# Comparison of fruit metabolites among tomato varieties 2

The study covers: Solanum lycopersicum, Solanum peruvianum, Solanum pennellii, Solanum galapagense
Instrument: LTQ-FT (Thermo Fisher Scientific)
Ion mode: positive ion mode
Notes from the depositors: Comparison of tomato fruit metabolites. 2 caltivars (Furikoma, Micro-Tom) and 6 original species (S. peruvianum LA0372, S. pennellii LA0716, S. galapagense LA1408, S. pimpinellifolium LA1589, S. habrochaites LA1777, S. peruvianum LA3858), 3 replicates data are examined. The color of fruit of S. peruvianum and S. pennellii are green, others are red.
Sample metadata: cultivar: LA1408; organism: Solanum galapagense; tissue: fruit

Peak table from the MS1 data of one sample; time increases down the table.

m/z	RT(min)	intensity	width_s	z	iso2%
378.035	44.84	6.7e5	203	1	-
522.357	44.87	1.2e5	24	1	-
235.181	44.98	6.3e5	8	-	-
235.181	45.27	6.7e5	42	-	-
235.181	45.68	6.8e5	18	-	-
378.036	45.80	6.4e5	7	-	-
235.181	46.01	7.0e5	24	1	-
235.181	46.07	6.6e5	7	1	-
378.035	46.20	6.4e5	52	-	-
460.416	46.29	1.2e5	52	1	-
235.181	46.35	5.9e5	9	-	-
236.184	46.79	1.0e5	35	-	-
380.034	46.84	1.5e5	7	-	-
380.034	47.13	1.4e5	7	-	-
740.525	47.68	3.4e5	102	1	-
479.410	47.79	4.2e5	12	1	3
496.437	47.79	1.7e5	14	1	-
501.393	47.79	1.4e5	14	1	-
235.181	48.74	7.1e5	223	-	-
784.587	48.74	5.2e5	431	-	-
785.592	49.03	2.3e5	413	-	-
738.510	49.38	1.3e5	74	1	-
235.181	50.18	7.0e5	9	1	-
235.181	50.33	6.3e5	25	-	-
235.181	50.47	6.2e5	9	-	-
235.181	50.77	6.8e5	67	-	-
235.181	51.04	6.8e5	7	1	-
380.034	51.78	1.4e5	11	-	-
377.042	52.01	1.0e5	64	1	96
758.571	52.05	8.5e5	251	1	10
378.036	52.05	7.3e5	407	1	28
609.270	52.05	1.4e5	87	1	8
235.181	52.08	8.2e5	61	1	-
610.286	52.08	3.0e5	87	1	-
380.033	52.13	2.1e5	20	1	-
380.034	52.38	1.7e5	7	1	-
235.181	52.46	6.7e5	7	-	-
235.181	52.76	6.0e5	7	-	-
1123.684	53.02	1.9e5	192	1	21
235.181	53.05	6.3e5	21	-	-
235.181	53.39	6.0e5	10	-	-
378.035	53.58	5.2e5	23	-	-
378.035	53.84	5.5e5	23	-	-
796.597	53.93	1.3e5	44	1	13
235.181	54.03	6.5e5	90	-	-
378.035	54.68	5.2e5	51	-	-
235.181	54.91	6.5e5	23	-	-
380.035	55.00	1.8e5	10	1	15
540.614	55.03	3.2e5	11	3	-
236.184	55.03	1.2e5	30	-	-
376.039	55.06	1.2e6	10	1	98
235.181	55.06	8.9e5	18	1	-
810.419	55.06	8.1e5	48	-	-
380.033	55.06	3.1e5	8	1	9
376.035	55.06	1.6e5	13	-	-
610.286	55.09	5.2e5	46	-	-
609.292	55.09	1.1e5	48	1	-
308.001	55.14	5.1e5	8	1	-
308.001	55.21	6.1e5	21	1	94
235.181	55.26	3.8e5	6	-	-
308.001	55.52	5.2e5	8	-	-
308.001	55.59	5.3e5	9	-	-
235.181	55.59	2.6e5	6	1	-
308.001	55.72	6.2e5	6	1	64
235.181	55.72	2.8e5	12	-	-
308.002	55.77	4.2e5	5	1	93
610.291	55.77	3.2e5	5	-	-
311.997	55.80	1.1e5	6	-	-
235.181	56.03	2.9e5	25	1	-
609.287	56.21	1.1e6	8	1	-
810.428	56.21	7.4e5	11	-	-
310.000	56.21	4.9e5	8	-	-
308.003	56.21	4.9e5	9	-	-
235.182	56.21	2.2e5	8	-	-
311.997	56.21	1.6e5	8	-	-
235.181	56.36	2.8e5	18	1	-
308.001	56.49	6.4e5	40	-	-
309.998	56.49	5.7e5	40	1	23
235.181	56.69	2.6e5	11	-	-
311.997	56.75	1.1e5	6	-	-
